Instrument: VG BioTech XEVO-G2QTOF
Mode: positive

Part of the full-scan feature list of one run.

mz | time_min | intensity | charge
145.028 | 3.08 | 1.2e3 | 1
135.043 | 3.08 | 7.3e2 | -
117.034 | 3.08 | 3.9e2 | -
89.037 | 3.08 | 1.4e2 | -
107.049 | 3.08 | 6.4e1 | -
355.101 | 3.09 | 4.1e2 | -
117.031 | 3.18 | 6.5e1 | -
220.095 | 3.25 | 2.4e2 | -
163.038 | 3.40 | 1.2e3 | -
145.025 | 3.42 | 8.6e1 | -
163.039 | 3.57 | 1.1e2 | -
163.035 | 3.60 | 2.8e1 | -
449.113 | 3.75 | 1.7e2 | -
122.028 | 3.87 | 7.9e1 | -
509.180 | 3.89 | 6.7e2 | -
649.216 | 3.89 | 4.1e3 | 1
648.213 | 3.89 | 2.3e3 | -
631.203 | 3.89 | 1.7e3 | 1
630.202 | 3.89 | 1.3e3 | -
510.187 | 3.89 | 7.7e2 | -
492.182 | 3.89 | 2.3e2 | -
507.172 | 3.89 | 1.0e2 | -
541.141 | 3.89 | 3.8e1 | -
491.171 | 3.90 | 2.6e2 | -
171.081 | 3.90 | 1.2e2 | -
652.226 | 3.90 | 8.8e1 | -
510.188 | 4.51 | 1.2e2 | -
491.155 | 4.51 | 1.0e2 | -
630.202 | 4.53 | 1.2e3 | 1
361.086 | 4.53 | 1.6e2 | -
171.081 | 4.65 | 4.1e1 | -
491.176 | 4.66 | 5.9e1 | -
632.217 | 4.67 | 1.9e3 | -
493.188 | 4.67 | 2.5e2 | -
631.192 | 4.69 | 7.3e1 | -
630.191 | 4.71 | 1.3e2 | -
289.108 | 4.77 | 3.0e1 | -
509.190 | 4.78 | 3.1e2 | -
499.198 | 4.78 | 1.4e2 | -
510.188 | 4.79 | 4.6e2 | -
122.029 | 4.79 | 2.6e2 | -
491.168 | 4.79 | 1.1e2 | -
649.216 | 4.80 | 2.9e3 | -
122.026 | 4.80 | 4.8e2 | -
650.209 | 4.81 | 7.1e2 | 1
631.212 | 4.81 | 5.5e1 | -
509.181 | 4.84 | 1.2e3 | -
491.157 | 4.84 | 8.5e1 | -
511.180 | 4.84 | 8.2e1 | -
777.256 | 4.90 | 2.5e3 | -
778.249 | 4.90 | 5.2e2 | -
491.177 | 4.90 | 1.0e2 | -
779.293 | 4.94 | 5.3e1 | -
510.187 | 5.03 | 1.8e2 | -
527.184 | 5.04 | 5.5e2 | 1
491.152 | 5.04 | 7.4e1 | -
509.179 | 5.05 | 5.2e2 | -
173.091 | 5.05 | 3.8e1 | -
463.167 | 5.07 | 9.2e1 | -
131.083 | 5.10 | 2.5e1 | -
491.171 | 5.14 | 8.0e2 | -
607.151 | 5.22 | 7.1e2 | -
491.162 | 5.22 | 1.5e2 | -
591.156 | 5.30 | 8.1e2 | -
493.183 | 5.30 | 4.3e2 | -
494.201 | 5.30 | 6.7e1 | -
475.183 | 5.32 | 1.7e2 | -
511.194 | 5.33 | 5.9e2 | -
155.088 | 5.33 | 5.8e1 | -
527.189 | 5.41 | 8.3e2 | -
509.186 | 5.41 | 2.6e2 | -
481.181 | 5.41 | 1.7e2 | -
626.154 | 5.47 | 1.6e2 | -
625.158 | 5.48 | 5.1e2 | 1
499.202 | 5.48 | 1.5e2 | -
492.188 | 5.52 | 3.4e1 | -
527.210 | 5.54 | 1.1e2 | -
625.166 | 5.56 | 4.4e2 | -
528.187 | 5.56 | 9.4e1 | -
510.164 | 5.58 | 2.0e1 | -
491.170 | 5.69 | 4.4e2 | 1
528.188 | 5.69 | 1.0e2 | -
528.208 | 5.69 | 1.0e2 | -
463.183 | 5.70 | 1.6e2 | -
510.177 | 5.71 | 2.2e2 | -
155.086 | 5.71 | 4.4e1 | -
447.180 | 5.71 | 3.7e1 | -
509.182 | 5.72 | 1.0e3 | 1
527.191 | 5.72 | 5.6e2 | -
493.174 | 5.73 | 6.3e1 | -
131.083 | 5.85 | 2.4e1 | -
483.203 | 5.86 | 1.1e3 | -
465.194 | 5.87 | 1.5e2 | -
484.197 | 5.91 | 2.4e2 | -
491.169 | 6.05 | 7.3e2 | -
492.181 | 6.06 | 9.7e1 | -
493.181 | 6.24 | 1.2e2 | -
494.187 | 6.61 | 1.5e2 | -
493.186 | 6.64 | 6.0e2 | -
159.079 | 6.66 | 6.3e1 | -
161.095 | 6.66 | 4.4e1 | -
467.239 | 7.25 | 7.0e1 | -
520.345 | 9.12 | 1.2e2 | -
184.066 | 9.14 | 1.5e2 | -
184.074 | 9.15 | 2.3e2 | -
478.300 | 9.29 | 1.1e2 | -
184.072 | 9.33 | 1.4e2 | -
104.107 | 9.33 | 8.9e1 | -
521.347 | 9.36 | 9.7e1 | -
184.068 | 9.83 | 9.3e1 | -
496.342 | 9.86 | 3.2e2 | -
497.339 | 9.86 | 8.9e1 | -
104.106 | 9.86 | 1.2e2 | -
106.903 | 11.29 | 7.7e1 | -
149.930 | 11.33 | 2.0e2 | -
108.903 | 11.75 | 1.0e2 | -
149.925 | 11.75 | 9.4e1 | -
813.501 | 11.91 | 7.3e2 | -
815.531 | 11.91 | 7.4e1 | -
814.548 | 11.91 | 3.9e1 | -
815.502 | 11.93 | 1.8e2 | -
103.955 | 12.03 | 8.3e1 | -
103.954 | 12.31 | 7.4e1 | -
142.121 | 12.53 | 1.7e2 | -
108.904 | 12.60 | 1.2e2 | -
149.933 | 12.73 | 2.5e2 | -
97.970 | 13.03 | 9.6e1 | -
97.970 | 13.30 | 8.1e1 | -
141.958 | 13.34 | 6.5e1 | -
141.961 | 13.50 | 9.2e1 | -
97.972 | 13.51 | 7.8e1 | -
97.968 | 13.62 | 1.8e2 | -
141.956 | 13.66 | 1.5e2 | -
100.932 | 13.66 | 4.7e1 | -
97.964 | 13.68 | 5.7e1 | -
141.960 | 13.71 | 1.3e2 | -
100.932 | 13.78 | 3.3e1 | -
100.931 | 13.87 | 5.9e1 | -
97.968 | 13.90 | 1.7e2 | -
141.958 | 13.98 | 1.8e2 | -
97.971 | 13.98 | 1.2e2 | -
97.967 | 14.01 | 1.5e2 | -
141.962 | 14.12 | 5.8e1 | -
97.969 | 14.19 | 1.6e2 | -
141.963 | 14.22 | 5.8e1 | -
117.937 | 14.29 | 2.4e1 | -
96.962 | 14.41 | 5.4e1 | -
141.958 | 14.44 | 8.3e1 | -
97.967 | 14.50 | 1.1e2 | -
141.960 | 14.54 | 6.0e1 | -
97.968 | 14.56 | 1.2e2 | -
141.957 | 14.75 | 8.5e1 | -
97.967 | 14.88 | 1.2e2 | -
